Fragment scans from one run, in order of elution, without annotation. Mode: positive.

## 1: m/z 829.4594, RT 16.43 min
| m/z | rel. int. |
|---|---|
| 81.068 | 4 |
| 135.081 | 5 |
| 151.111 | 6 |
| 161.141 | 4 |
| 179.104 | 4 |
| 189.183 | 3 |
| 225.201 | 4 |
| 227.193 | 3 |
| 267.205 | 11 |
| 285.216 | 12 |
| 301.217 | 12 |
| 302.217 | 6 |
| 303.233 | 100 |
| 303.371 | 7 |
| 304.231 | 19 |
| 305.274 | 5 |
| 319.242 | 5 |
| 335.216 | 3 |
| 405.232 | 5 |
| 406.249 | 5 |
| 491.218 | 5 |

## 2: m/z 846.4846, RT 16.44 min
| m/z | rel. int. |
|---|---|
| 125.098 | 6 |
| 175.140 | 5 |
| 199.150 | 5 |
| 283.199 | 6 |
| 283.249 | 4 |
| 285.216 | 6 |
| 301.214 | 17 |
| 302.216 | 6 |
| 303.231 | 100 |
| 303.341 | 6 |
| 304.233 | 24 |
| 320.264 | 6 |
| 399.121 | 4 |
| 405.221 | 9 |
| 406.215 | 7 |
| 491.218 | 22 |
| 492.226 | 5 |
| 492.360 | 5 |
| 509.233 | 11 |
| 527.241 | 6 |
| 532.565 | 5 |
| 829.464 | 7 |
| 830.457 | 6 |
| 846.488 | 4 |

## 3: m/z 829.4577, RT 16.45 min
| m/z | rel. int. |
|---|---|
| 137.093 | 3 |
| 161.134 | 4 |
| 177.128 | 3 |
| 179.148 | 5 |
| 267.210 | 6 |
| 285.221 | 9 |
| 286.219 | 6 |
| 301.220 | 11 |
| 303.230 | 100 |
| 304.235 | 20 |
| 305.236 | 5 |
| 319.223 | 6 |
| 405.234 | 4 |
| 491.220 | 6 |
| 492.235 | 4 |

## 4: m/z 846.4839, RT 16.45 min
| m/z | rel. int. |
|---|---|
| 81.030 | 4 |
| 191.142 | 4 |
| 225.171 | 5 |
| 259.199 | 4 |
| 285.226 | 6 |
| 301.215 | 19 |
| 302.216 | 8 |
| 302.276 | 4 |
| 303.232 | 100 |
| 304.235 | 21 |
| 317.205 | 4 |
| 319.214 | 4 |
| 405.221 | 9 |
| 407.279 | 5 |
| 491.225 | 19 |
| 491.291 | 6 |
| 509.237 | 5 |
| 527.238 | 6 |
| 811.447 | 4 |
| 811.578 | 4 |
| 829.453 | 11 |
| 830.473 | 8 |
| 831.467 | 5 |

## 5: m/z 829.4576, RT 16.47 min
| m/z | rel. int. |
|---|---|
| 179.141 | 4 |
| 267.211 | 10 |
| 268.229 | 4 |
| 285.218 | 14 |
| 286.229 | 5 |
| 301.217 | 13 |
| 302.227 | 4 |
| 303.234 | 100 |
| 304.233 | 25 |
| 405.229 | 7 |
| 491.237 | 6 |
| 811.457 | 3 |

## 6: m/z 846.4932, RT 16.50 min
| m/z | rel. int. |
|---|---|
| 191.125 | 6 |
| 227.177 | 8 |
| 285.215 | 8 |
| 285.275 | 5 |
| 299.204 | 5 |
| 301.215 | 14 |
| 302.222 | 5 |
| 303.234 | 100 |
| 304.234 | 31 |
| 305.247 | 7 |
| 387.238 | 4 |
| 405.230 | 19 |
| 405.340 | 5 |
| 423.239 | 6 |
| 491.229 | 18 |
| 492.232 | 5 |
| 505.245 | 5 |
| 509.223 | 9 |
| 527.238 | 5 |
| 811.458 | 5 |
| 829.499 | 18 |
| 830.500 | 6 |

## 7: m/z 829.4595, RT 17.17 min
| m/z | rel. int. |
|---|---|
| 141.129 | 5 |
| 157.097 | 4 |
| 163.146 | 5 |
| 169.099 | 5 |
| 173.131 | 5 |
| 179.141 | 7 |
| 191.127 | 5 |
| 255.204 | 5 |
| 283.205 | 11 |
| 284.207 | 4 |
| 285.222 | 16 |
| 286.250 | 5 |
| 301.217 | 75 |
| 302.212 | 11 |
| 303.233 | 100 |
| 304.232 | 13 |
| 319.226 | 5 |
| 387.171 | 4 |
| 387.211 | 10 |
| 405.238 | 15 |
| 407.237 | 6 |
| 423.237 | 5 |
| 491.221 | 7 |
| 527.239 | 5 |
| 707.459 | 4 |
| 726.467 | 5 |
| 727.442 | 5 |
| 829.459 | 6 |

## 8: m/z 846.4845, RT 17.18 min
| m/z | rel. int. |
|---|---|
| 147.114 | 8 |
| 275.225 | 5 |
| 285.222 | 11 |
| 286.229 | 10 |
| 301.215 | 48 |
| 302.216 | 11 |
| 303.233 | 100 |
| 304.229 | 25 |
| 319.243 | 8 |
| 387.208 | 10 |
| 405.225 | 13 |
| 406.234 | 7 |
| 407.217 | 7 |
| 421.277 | 8 |
| 423.214 | 7 |
| 424.001 | 6 |
| 491.226 | 11 |
| 492.196 | 7 |
| 493.237 | 6 |
| 707.471 | 8 |
| 708.472 | 7 |
| 725.444 | 14 |
| 726.468 | 9 |
| 726.579 | 8 |
| 812.673 | 7 |
| 829.476 | 13 |
| 830.467 | 9 |
| 830.563 | 13 |

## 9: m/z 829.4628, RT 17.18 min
| m/z | rel. int. |
|---|---|
| 81.068 | 3 |
| 123.115 | 4 |
| 163.157 | 4 |
| 175.156 | 4 |
| 201.162 | 4 |
| 241.193 | 4 |
| 259.202 | 5 |
| 267.198 | 4 |
| 267.230 | 4 |
| 273.218 | 5 |
| 283.201 | 12 |
| 284.205 | 4 |
| 285.220 | 11 |
| 286.225 | 3 |
| 301.216 | 66 |
| 302.218 | 11 |
| 303.230 | 100 |
| 304.237 | 17 |
| 319.227 | 7 |
| 387.217 | 9 |
| 405.221 | 9 |
| 406.222 | 8 |
| 407.232 | 5 |
| 407.288 | 5 |
| 423.237 | 8 |
| 491.223 | 9 |
| 707.473 | 3 |
| 725.451 | 6 |

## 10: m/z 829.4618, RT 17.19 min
| m/z | rel. int. |
|---|---|
| 95.086 | 3 |
| 109.101 | 4 |
| 159.117 | 4 |
| 161.127 | 7 |
| 175.154 | 3 |
| 215.169 | 3 |
| 257.218 | 4 |
| 259.201 | 3 |
| 266.260 | 4 |
| 267.216 | 7 |
| 283.202 | 19 |
| 285.218 | 19 |
| 301.216 | 76 |
| 302.218 | 13 |
| 303.232 | 100 |
| 304.234 | 27 |
| 305.281 | 3 |
| 319.228 | 7 |
| 320.229 | 4 |
| 387.217 | 9 |
| 405.229 | 8 |
| 407.243 | 7 |
| 447.749 | 4 |
| 491.234 | 7 |
| 527.254 | 4 |
| 707.459 | 6 |
| 725.457 | 5 |
| 726.448 | 3 |

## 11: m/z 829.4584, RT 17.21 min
| m/z | rel. int. |
|---|---|
| 81.070 | 4 |
| 109.099 | 4 |
| 123.115 | 4 |
| 131.085 | 4 |
| 137.091 | 4 |
| 161.130 | 3 |
| 187.145 | 4 |
| 191.146 | 3 |
| 227.178 | 5 |
| 267.207 | 4 |
| 273.261 | 3 |
| 283.206 | 14 |
| 284.203 | 6 |
| 285.218 | 17 |
| 301.216 | 80 |
| 302.219 | 11 |
| 303.231 | 100 |
| 304.236 | 24 |
| 319.174 | 3 |
| 319.225 | 9 |
| 387.219 | 13 |
| 388.230 | 4 |
| 405.228 | 10 |
| 407.240 | 4 |
| 491.214 | 5 |
| 707.483 | 7 |
| 725.474 | 5 |
| 811.471 | 4 |

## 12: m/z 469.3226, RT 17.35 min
| m/z | rel. int. |
|---|---|
| 134.121 | 29 |
| 149.099 | 23 |
| 187.155 | 26 |
| 189.162 | 48 |
| 205.155 | 47 |
| 207.171 | 26 |
| 211.177 | 30 |
| 215.146 | 25 |
| 218.157 | 22 |
| 227.180 | 21 |
| 233.150 | 25 |
| 235.170 | 70 |
| 330.985 | 25 |
| 423.323 | 100 |
| 424.330 | 51 |
| 451.323 | 34 |

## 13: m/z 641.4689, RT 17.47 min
| m/z | rel. int. |
|---|---|
| 95.086 | 6 |
| 105.070 | 6 |
| 109.101 | 9 |
| 111.117 | 9 |
| 123.119 | 8 |
| 133.101 | 10 |
| 137.131 | 8 |
| 149.061 | 6 |
| 151.149 | 5 |
| 161.132 | 6 |
| 165.092 | 6 |
| 179.106 | 39 |
| 191.106 | 11 |
| 193.122 | 27 |
| 201.162 | 13 |
| 205.126 | 6 |
| 207.138 | 8 |
| 219.138 | 21 |
| 229.161 | 7 |
| 233.153 | 11 |
| 247.169 | 19 |
| 257.226 | 92 |
| 258.230 | 19 |
| 275.234 | 6 |
| 285.220 | 29 |
| 286.226 | 9 |
| 303.232 | 100 |
| 304.235 | 21 |

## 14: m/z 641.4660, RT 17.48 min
| m/z | rel. int. |
|---|---|
| 95.086 | 7 |
| 109.101 | 8 |
| 111.117 | 10 |
| 123.117 | 10 |
| 133.101 | 7 |
| 137.132 | 8 |
| 139.076 | 7 |
| 149.059 | 6 |
| 161.094 | 8 |
| 165.088 | 8 |
| 165.163 | 7 |
| 179.105 | 49 |
| 180.110 | 7 |
| 191.106 | 8 |
| 193.122 | 29 |
| 201.165 | 12 |
| 205.124 | 9 |
| 207.139 | 9 |
| 219.138 | 19 |
| 229.156 | 8 |
| 233.150 | 13 |
| 247.169 | 21 |
| 257.225 | 100 |
| 258.228 | 22 |
| 285.222 | 40 |
| 286.222 | 10 |
| 303.230 | 98 |
| 304.236 | 21 |

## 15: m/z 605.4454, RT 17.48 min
| m/z | rel. int. |
|---|---|
| 95.085 | 18 |
| 109.101 | 22 |
| 111.118 | 18 |
| 133.102 | 9 |
| 137.133 | 11 |
| 147.115 | 9 |
| 149.057 | 20 |
| 151.073 | 11 |
| 161.131 | 13 |
| 177.092 | 11 |
| 179.103 | 42 |
| 187.145 | 14 |
| 189.124 | 9 |
| 189.162 | 14 |
| 191.103 | 27 |
| 193.120 | 51 |
| 201.165 | 36 |
| 205.124 | 19 |
| 207.140 | 10 |
| 219.139 | 17 |
| 247.169 | 18 |
| 253.187 | 15 |
| 257.225 | 100 |
| 258.231 | 19 |
| 285.218 | 68 |
| 286.223 | 13 |
| 303.230 | 78 |
| 304.239 | 18 |

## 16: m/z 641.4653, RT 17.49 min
| m/z | rel. int. |
|---|---|
| 83.084 | 6 |
| 95.086 | 11 |
| 109.101 | 13 |
| 111.116 | 13 |
| 123.118 | 10 |
| 133.100 | 7 |
| 137.133 | 8 |
| 139.075 | 7 |
| 149.060 | 8 |
| 165.090 | 12 |
| 179.106 | 47 |
| 180.111 | 6 |
| 191.107 | 11 |
| 193.122 | 37 |
| 201.162 | 17 |
| 205.124 | 13 |
| 207.134 | 13 |
| 219.138 | 25 |
| 229.160 | 8 |
| 233.153 | 13 |
| 247.168 | 30 |
| 257.226 | 98 |
| 258.228 | 16 |
| 267.210 | 8 |
| 285.221 | 36 |
| 286.221 | 14 |
| 303.231 | 100 |
| 304.236 | 26 |

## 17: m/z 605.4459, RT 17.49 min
| m/z | rel. int. |
|---|---|
| 95.088 | 14 |
| 105.072 | 10 |
| 109.103 | 11 |
| 111.117 | 10 |
| 123.116 | 15 |
| 137.132 | 10 |
| 149.061 | 14 |
| 165.087 | 10 |
| 179.108 | 33 |
| 187.152 | 10 |
| 191.107 | 10 |
| 193.121 | 32 |
| 201.162 | 45 |
| 202.167 | 12 |
| 205.121 | 14 |
| 207.135 | 13 |
| 219.143 | 18 |
| 229.161 | 17 |
| 233.155 | 15 |
| 235.168 | 11 |
| 247.168 | 18 |
| 257.226 | 100 |
| 258.229 | 25 |
| 267.207 | 14 |
| 285.222 | 59 |
| 286.228 | 10 |
| 303.232 | 61 |
| 304.234 | 16 |

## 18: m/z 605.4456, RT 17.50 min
| m/z | rel. int. |
|---|---|
| 81.069 | 13 |
| 109.100 | 16 |
| 111.116 | 13 |
| 123.117 | 10 |
| 133.102 | 10 |
| 135.114 | 12 |
| 147.119 | 11 |
| 149.060 | 18 |
| 163.079 | 10 |
| 179.106 | 43 |
| 187.145 | 11 |
| 191.104 | 15 |
| 193.123 | 29 |
| 201.162 | 32 |
| 205.120 | 11 |
| 219.139 | 26 |
| 229.157 | 15 |
| 229.194 | 12 |
| 233.149 | 17 |
| 247.170 | 24 |
| 257.224 | 100 |
| 258.227 | 22 |
| 267.206 | 26 |
| 285.221 | 56 |
| 286.217 | 17 |
| 303.230 | 74 |
| 304.232 | 11 |
| 559.446 | 13 |

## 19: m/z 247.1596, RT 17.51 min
| m/z | rel. int. |
|---|---|
| 70.082 | 5 |
| 79.051 | 7 |
| 81.036 | 7 |
| 81.071 | 16 |
| 91.053 | 22 |
| 93.071 | 26 |
| 95.081 | 12 |
| 105.071 | 27 |
| 107.086 | 26 |
| 109.099 | 14 |
| 117.074 | 10 |
| 119.087 | 17 |
| 121.101 | 15 |
| 122.112 | 5 |
| 131.083 | 19 |
| 132.088 | 7 |
| 133.104 | 17 |
| 135.042 | 15 |
| 139.078 | 7 |
| 145.100 | 54 |
| 147.115 | 5 |
| 159.117 | 27 |
| 161.131 | 10 |
| 173.140 | 10 |
| 191.105 | 11 |
| 201.163 | 100 |
| 202.169 | 15 |
| 229.165 | 10 |

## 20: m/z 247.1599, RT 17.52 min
| m/z | rel. int. |
|---|---|
| 69.069 | 10 |
| 77.039 | 8 |
| 79.055 | 16 |
| 81.068 | 15 |
| 91.050 | 15 |
| 92.055 | 6 |
| 93.069 | 17 |
| 95.086 | 12 |
| 105.068 | 31 |
| 107.085 | 13 |
| 109.100 | 14 |
| 119.085 | 28 |
| 121.098 | 15 |
| 131.084 | 29 |
| 133.100 | 10 |
| 135.042 | 8 |
| 137.057 | 6 |
| 145.100 | 44 |
| 146.114 | 8 |
| 155.083 | 6 |
| 159.115 | 39 |
| 161.095 | 7 |
| 161.133 | 9 |
| 173.130 | 15 |
| 191.100 | 12 |
| 201.163 | 100 |
| 202.161 | 11 |
| 247.163 | 6 |

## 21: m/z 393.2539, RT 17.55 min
| m/z | rel. int. |
|---|---|
| 67.053 | 20 |
| 79.055 | 17 |
| 81.069 | 79 |
| 83.088 | 30 |
| 93.069 | 61 |
| 95.086 | 100 |
| 105.071 | 38 |
| 107.086 | 68 |
| 109.101 | 77 |
| 119.084 | 27 |
| 121.101 | 62 |
| 123.116 | 52 |
| 133.102 | 45 |
| 135.119 | 45 |
| 145.100 | 25 |
| 147.116 | 47 |
| 149.130 | 44 |
| 159.117 | 27 |
| 161.131 | 35 |
| 163.147 | 22 |
| 173.127 | 18 |
| 187.149 | 23 |
| 189.164 | 22 |
| 201.169 | 20 |
| 215.178 | 24 |
| 271.246 | 25 |
| 376.260 | 46 |
| 377.263 | 25 |

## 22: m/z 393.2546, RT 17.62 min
| m/z | rel. int. |
|---|---|
| 69.069 | 25 |
| 79.055 | 19 |
| 81.070 | 70 |
| 91.053 | 18 |
| 93.070 | 42 |
| 95.086 | 100 |
| 105.069 | 35 |
| 107.086 | 71 |
| 109.101 | 73 |
| 119.086 | 41 |
| 121.101 | 78 |
| 123.118 | 39 |
| 133.101 | 33 |
| 135.116 | 47 |
| 137.131 | 21 |
| 147.116 | 41 |
| 149.133 | 53 |
| 159.115 | 23 |
| 161.132 | 35 |
| 163.147 | 27 |
| 173.132 | 17 |
| 175.146 | 33 |
| 187.148 | 19 |
| 189.161 | 19 |
| 201.164 | 26 |
| 215.181 | 29 |
| 271.242 | 22 |
| 376.260 | 20 |

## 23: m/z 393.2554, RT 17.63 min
| m/z | rel. int. |
|---|---|
| 69.070 | 17 |
| 79.054 | 13 |
| 81.069 | 66 |
| 83.088 | 15 |
| 93.070 | 27 |
| 95.085 | 100 |
| 105.070 | 24 |
| 107.086 | 68 |
| 109.101 | 63 |
| 119.086 | 36 |
| 121.102 | 57 |
| 123.116 | 32 |
| 133.100 | 40 |
| 135.116 | 46 |
| 137.132 | 13 |
| 145.099 | 18 |
| 147.118 | 31 |
| 149.133 | 45 |
| 159.118 | 18 |
| 161.133 | 33 |
| 163.147 | 23 |
| 173.132 | 14 |
| 175.147 | 21 |
| 187.149 | 14 |
| 201.165 | 22 |
| 215.181 | 30 |
| 271.243 | 17 |
| 376.253 | 16 |

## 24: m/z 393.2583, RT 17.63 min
| m/z | rel. int. |
|---|---|
| 69.070 | 20 |
| 81.069 | 86 |
| 83.085 | 27 |
| 93.070 | 32 |
| 95.085 | 100 |
| 105.071 | 24 |
| 107.085 | 60 |
| 109.101 | 90 |
| 119.085 | 41 |
| 121.101 | 70 |
| 123.116 | 51 |
| 133.099 | 32 |
| 135.116 | 57 |
| 137.132 | 18 |
| 145.103 | 19 |
| 147.117 | 36 |
| 149.132 | 48 |
| 159.116 | 22 |
| 161.134 | 36 |
| 163.147 | 28 |
| 173.131 | 16 |
| 175.150 | 21 |
| 187.148 | 16 |
| 189.161 | 19 |
| 201.163 | 23 |
| 215.181 | 23 |
| 271.241 | 30 |
| 376.258 | 28 |

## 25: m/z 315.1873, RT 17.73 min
| m/z | rel. int. |
|---|---|
| 67.054 | 17 |
| 68.053 | 6 |
| 81.067 | 7 |
| 107.081 | 5 |
| 109.102 | 100 |
| 110.104 | 11 |
| 123.096 | 7 |
| 157.122 | 5 |
| 189.094 | 6 |
| 207.101 | 19 |
| 231.102 | 11 |

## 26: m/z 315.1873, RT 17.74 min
| m/z | rel. int. |
|---|---|
| 67.055 | 17 |
| 107.080 | 5 |
| 109.102 | 100 |
| 110.105 | 21 |
| 145.096 | 5 |
| 161.099 | 5 |
| 189.096 | 6 |
| 191.090 | 5 |
| 207.107 | 17 |
| 231.098 | 7 |

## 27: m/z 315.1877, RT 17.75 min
| m/z | rel. int. |
|---|---|
| 67.053 | 32 |
| 81.072 | 7 |
| 95.089 | 7 |
| 109.101 | 100 |
| 110.104 | 14 |
| 180.074 | 5 |
| 189.088 | 6 |
| 207.103 | 24 |
| 229.125 | 5 |
| 231.108 | 11 |
| 232.102 | 4 |
| 281.112 | 4 |
| 315.192 | 4 |

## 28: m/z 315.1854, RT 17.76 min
| m/z | rel. int. |
|---|---|
| 65.047 | 4 |
| 67.054 | 15 |
| 69.071 | 9 |
| 109.101 | 100 |
| 110.103 | 15 |
| 161.103 | 4 |
| 174.098 | 4 |
| 189.093 | 12 |
| 191.107 | 4 |
| 207.103 | 18 |
| 208.109 | 6 |
| 231.103 | 9 |
| 232.135 | 4 |
| 281.207 | 3 |

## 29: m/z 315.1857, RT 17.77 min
| m/z | rel. int. |
|---|---|
| 67.052 | 12 |
| 69.069 | 3 |
| 81.071 | 3 |
| 109.101 | 100 |
| 110.102 | 12 |
| 161.095 | 3 |
| 189.090 | 6 |
| 207.102 | 11 |
| 213.103 | 3 |
| 219.201 | 3 |
| 231.108 | 7 |
| 245.235 | 4 |

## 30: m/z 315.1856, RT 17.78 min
| m/z | rel. int. |
|---|---|
| 67.055 | 22 |
| 81.068 | 8 |
| 109.101 | 100 |
| 110.105 | 7 |
| 171.139 | 5 |
| 189.088 | 5 |
| 207.098 | 20 |
| 207.176 | 5 |
| 208.105 | 6 |
| 213.084 | 5 |
| 231.092 | 7 |
| 245.128 | 4 |

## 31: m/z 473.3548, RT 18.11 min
| m/z | rel. int. |
|---|---|
| 123.113 | 8 |
| 133.104 | 9 |
| 135.120 | 12 |
| 149.135 | 7 |
| 161.135 | 10 |
| 163.145 | 10 |
| 175.143 | 10 |
| 177.157 | 7 |
| 189.162 | 13 |
| 191.176 | 10 |
| 201.163 | 15 |
| 203.176 | 12 |
| 205.156 | 13 |
| 207.172 | 20 |
| 215.176 | 8 |
| 217.194 | 9 |
| 235.168 | 14 |
| 236.161 | 7 |
| 247.177 | 14 |
| 289.272 | 8 |
| 301.213 | 12 |
| 409.350 | 9 |
| 425.346 | 8 |
| 427.352 | 100 |
| 428.368 | 28 |
| 437.345 | 12 |
| 438.368 | 9 |
| 473.360 | 8 |

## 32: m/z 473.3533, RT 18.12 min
| m/z | rel. int. |
|---|---|
| 95.084 | 5 |
| 109.100 | 5 |
| 124.082 | 5 |
| 133.104 | 8 |
| 135.113 | 8 |
| 149.129 | 6 |
| 177.181 | 5 |
| 187.146 | 7 |
| 189.164 | 16 |
| 201.162 | 11 |
| 203.181 | 11 |
| 205.159 | 10 |
| 207.175 | 20 |
| 215.181 | 8 |
| 229.193 | 5 |
| 247.170 | 20 |
| 251.164 | 6 |
| 301.228 | 5 |
| 315.225 | 5 |
| 391.334 | 4 |
| 410.335 | 5 |
| 419.313 | 5 |
| 427.353 | 100 |
| 428.357 | 27 |
| 429.358 | 6 |
| 437.341 | 17 |
| 438.343 | 5 |
| 473.355 | 9 |

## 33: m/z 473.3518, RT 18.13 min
| m/z | rel. int. |
|---|---|
| 121.097 | 7 |
| 149.145 | 8 |
| 163.151 | 6 |
| 177.166 | 7 |
| 189.166 | 14 |
| 201.163 | 14 |
| 203.181 | 13 |
| 205.159 | 9 |
| 206.188 | 6 |
| 207.174 | 25 |
| 208.180 | 6 |
| 215.182 | 14 |
| 219.168 | 6 |
| 229.193 | 8 |
| 247.169 | 10 |
| 273.229 | 6 |
| 301.211 | 10 |
| 391.333 | 9 |
| 409.352 | 11 |
| 427.354 | 100 |
| 427.471 | 7 |
| 428.369 | 26 |
| 437.332 | 12 |
| 437.436 | 7 |
| 438.341 | 8 |
| 438.420 | 7 |
| 455.334 | 6 |
| 473.358 | 11 |

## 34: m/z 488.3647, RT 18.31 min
| m/z | rel. int. |
|---|---|
| 133.101 | 6 |
| 163.144 | 8 |
| 175.157 | 6 |
| 179.136 | 6 |
| 189.158 | 14 |
| 190.165 | 5 |
| 191.144 | 5 |
| 191.183 | 12 |
| 201.158 | 7 |
| 203.182 | 7 |
| 209.146 | 5 |
| 209.200 | 5 |
| 217.160 | 11 |
| 221.150 | 6 |
| 233.160 | 5 |
| 233.200 | 6 |
| 235.167 | 100 |
| 236.171 | 18 |
| 263.163 | 5 |
| 373.375 | 6 |
| 389.341 | 5 |
| 408.370 | 5 |
| 425.344 | 8 |
| 435.323 | 9 |
| 436.324 | 7 |
| 453.335 | 7 |
| 471.347 | 8 |
| 472.351 | 5 |

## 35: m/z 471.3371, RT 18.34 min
| m/z | rel. int. |
|---|---|
| 187.148 | 3 |
| 189.161 | 6 |
| 191.178 | 12 |
| 192.182 | 3 |
| 217.156 | 6 |
| 235.169 | 100 |
| 236.172 | 17 |
| 407.329 | 5 |
| 425.340 | 8 |
| 435.322 | 4 |
| 453.329 | 3 |

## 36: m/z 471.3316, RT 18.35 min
| m/z | rel. int. |
|---|---|
| 95.084 | 4 |
| 163.147 | 4 |
| 175.146 | 4 |
| 189.166 | 7 |
| 191.179 | 14 |
| 217.158 | 7 |
| 235.169 | 100 |
| 236.171 | 17 |
| 407.331 | 4 |
| 425.343 | 6 |
| 426.349 | 3 |
| 453.334 | 5 |

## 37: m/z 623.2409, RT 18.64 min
| m/z | rel. int. |
|---|---|
| 247.131 | 4 |
| 253.166 | 4 |
| 257.229 | 5 |
| 273.224 | 5 |
| 285.220 | 5 |
| 301.208 | 5 |
| 545.201 | 5 |
| 573.208 | 9 |
| 604.435 | 5 |
| 605.244 | 36 |
| 606.242 | 11 |
| 607.255 | 5 |
| 608.223 | 4 |
| 623.242 | 100 |

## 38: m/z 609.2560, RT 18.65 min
| m/z | rel. int. |
|---|---|
| 255.200 | 58 |
| 291.187 | 57 |
| 520.217 | 77 |
| 525.283 | 57 |
| 591.432 | 100 |

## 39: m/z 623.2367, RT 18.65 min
| m/z | rel. int. |
|---|---|
| 212.161 | 4 |
| 280.264 | 5 |
| 291.203 | 4 |
| 529.255 | 4 |
| 545.227 | 9 |
| 563.409 | 4 |
| 573.194 | 5 |
| 605.239 | 30 |
| 606.270 | 13 |
| 623.246 | 100 |

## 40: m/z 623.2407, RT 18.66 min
| m/z | rel. int. |
|---|---|
| 138.059 | 12 |
| 213.180 | 11 |
| 219.163 | 16 |
| 229.162 | 15 |
| 266.143 | 14 |
| 499.310 | 11 |
| 545.218 | 25 |
| 573.256 | 15 |
| 605.252 | 100 |
| 606.241 | 37 |
| 607.211 | 15 |
| 608.228 | 14 |

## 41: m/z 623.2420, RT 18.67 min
| m/z | rel. int. |
|---|---|
| 105.968 | 4 |
| 284.197 | 4 |
| 285.210 | 5 |
| 301.220 | 4 |
| 303.217 | 4 |
| 545.209 | 6 |
| 546.166 | 4 |
| 604.370 | 4 |
| 605.232 | 30 |
| 606.244 | 19 |
| 606.313 | 8 |
| 607.226 | 5 |
| 623.250 | 100 |

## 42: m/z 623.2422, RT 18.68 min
| m/z | rel. int. |
|---|---|
| 163.038 | 6 |
| 545.213 | 6 |
| 546.219 | 5 |
| 573.217 | 6 |
| 573.282 | 7 |
| 574.210 | 8 |
| 603.472 | 5 |
| 605.232 | 44 |
| 606.235 | 13 |
| 623.249 | 100 |

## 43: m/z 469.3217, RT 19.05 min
| m/z | rel. int. |
|---|---|
| 95.084 | 3 |
| 119.077 | 3 |
| 143.103 | 3 |
| 161.136 | 6 |
| 165.141 | 3 |
| 175.141 | 7 |
| 177.128 | 3 |
| 177.161 | 7 |
| 179.159 | 3 |
| 187.145 | 7 |
| 189.161 | 9 |
| 190.158 | 3 |
| 201.161 | 6 |
| 205.156 | 19 |
| 207.176 | 25 |
| 219.165 | 5 |
| 231.175 | 6 |
| 233.153 | 100 |
| 234.156 | 23 |
| 235.164 | 12 |
| 407.319 | 4 |
| 423.319 | 15 |
| 423.382 | 9 |
| 424.330 | 6 |
| 425.338 | 7 |
| 425.402 | 4 |
| 451.328 | 7 |
| 469.324 | 6 |

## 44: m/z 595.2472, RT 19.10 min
| m/z | rel. int. |
|---|---|
| 134.087 | 7 |
| 237.140 | 4 |
| 343.281 | 4 |
| 593.400 | 6 |
| 595.250 | 100 |

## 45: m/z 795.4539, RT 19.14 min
| m/z | rel. int. |
|---|---|
| 119.087 | 6 |
| 145.105 | 4 |
| 175.108 | 5 |
| 179.148 | 9 |
| 191.070 | 5 |
| 259.222 | 6 |
| 267.211 | 9 |
| 285.214 | 11 |
| 285.281 | 8 |
| 303.231 | 100 |
| 303.340 | 5 |
| 304.233 | 34 |
| 304.317 | 9 |
| 307.233 | 5 |
| 313.198 | 6 |
| 321.246 | 8 |
| 329.203 | 5 |
| 353.207 | 9 |
| 371.230 | 21 |
| 458.268 | 6 |
| 493.248 | 5 |
| 673.445 | 14 |

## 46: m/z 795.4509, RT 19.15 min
| m/z | rel. int. |
|---|---|
| 81.068 | 4 |
| 119.088 | 4 |
| 127.148 | 3 |
| 140.102 | 3 |
| 149.125 | 4 |
| 153.088 | 4 |
| 163.149 | 3 |
| 175.144 | 4 |
| 183.123 | 5 |
| 199.136 | 3 |
| 243.206 | 4 |
| 257.222 | 3 |
| 267.210 | 9 |
| 285.223 | 10 |
| 286.212 | 4 |
| 288.231 | 3 |
| 303.232 | 100 |
| 304.239 | 20 |
| 321.238 | 9 |
| 353.220 | 4 |
| 371.212 | 13 |
| 372.221 | 5 |
| 389.260 | 3 |
| 673.447 | 7 |

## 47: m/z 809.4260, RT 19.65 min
| m/z | rel. int. |
|---|---|
| 147.125 | 9 |
| 173.137 | 6 |
| 207.176 | 6 |
| 267.197 | 7 |
| 285.220 | 22 |
| 285.322 | 8 |
| 286.239 | 8 |
| 303.230 | 100 |
| 304.232 | 23 |
| 305.241 | 8 |
| 305.298 | 7 |
| 507.202 | 9 |

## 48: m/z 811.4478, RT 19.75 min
| m/z | rel. int. |
|---|---|
| 132.082 | 4 |
| 161.131 | 4 |
| 197.128 | 4 |
| 197.174 | 3 |
| 257.224 | 6 |
| 259.203 | 5 |
| 267.214 | 7 |
| 275.229 | 3 |
| 285.223 | 14 |
| 285.328 | 3 |
| 303.230 | 100 |
| 304.234 | 12 |
| 305.240 | 3 |
| 405.276 | 3 |
| 509.236 | 4 |

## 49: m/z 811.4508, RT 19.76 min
| m/z | rel. int. |
|---|---|
| 95.085 | 5 |
| 109.114 | 4 |
| 133.097 | 4 |
| 135.120 | 5 |
| 137.111 | 4 |
| 151.111 | 5 |
| 175.116 | 4 |
| 175.152 | 3 |
| 185.155 | 4 |
| 189.159 | 5 |
| 201.152 | 4 |
| 201.198 | 5 |
| 203.142 | 3 |
| 241.188 | 5 |
| 241.246 | 3 |
| 245.211 | 4 |
| 257.229 | 5 |
| 267.210 | 9 |
| 285.224 | 16 |
| 303.229 | 100 |
| 304.234 | 39 |
| 405.301 | 4 |
| 509.232 | 9 |
| 510.244 | 8 |
| 793.441 | 4 |
| 811.462 | 3 |

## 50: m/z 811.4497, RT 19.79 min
| m/z | rel. int. |
|---|---|
| 190.222 | 3 |
| 221.156 | 4 |
| 243.179 | 6 |
| 259.220 | 3 |
| 267.202 | 4 |
| 275.233 | 3 |
| 285.221 | 15 |
| 286.227 | 4 |
| 303.231 | 100 |
| 304.232 | 25 |
| 304.344 | 3 |
| 305.243 | 4 |
| 399.235 | 4 |
| 509.240 | 4 |

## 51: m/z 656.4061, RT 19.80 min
| m/z | rel. int. |
|---|---|
| 105.073 | 4 |
| 121.109 | 4 |
| 123.118 | 5 |
| 135.113 | 4 |
| 145.095 | 5 |
| 151.068 | 4 |
| 175.144 | 4 |
| 177.114 | 4 |
| 187.146 | 10 |
| 188.151 | 6 |
| 189.165 | 10 |
| 191.107 | 7 |
| 215.147 | 16 |
| 233.152 | 46 |
| 234.155 | 8 |
| 243.168 | 5 |
| 257.223 | 16 |
| 267.200 | 11 |
| 285.218 | 15 |
| 301.213 | 5 |
| 301.252 | 6 |
| 303.231 | 100 |
| 304.234 | 29 |
| 319.227 | 5 |
| 407.240 | 22 |
| 603.437 | 12 |
| 603.513 | 5 |
| 604.433 | 6 |

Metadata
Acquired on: micrOTOF-Q II
Study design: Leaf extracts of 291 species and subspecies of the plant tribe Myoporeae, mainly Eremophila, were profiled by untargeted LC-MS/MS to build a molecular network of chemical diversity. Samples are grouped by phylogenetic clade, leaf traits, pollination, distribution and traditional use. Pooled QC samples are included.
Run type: pooled QC
Dataset: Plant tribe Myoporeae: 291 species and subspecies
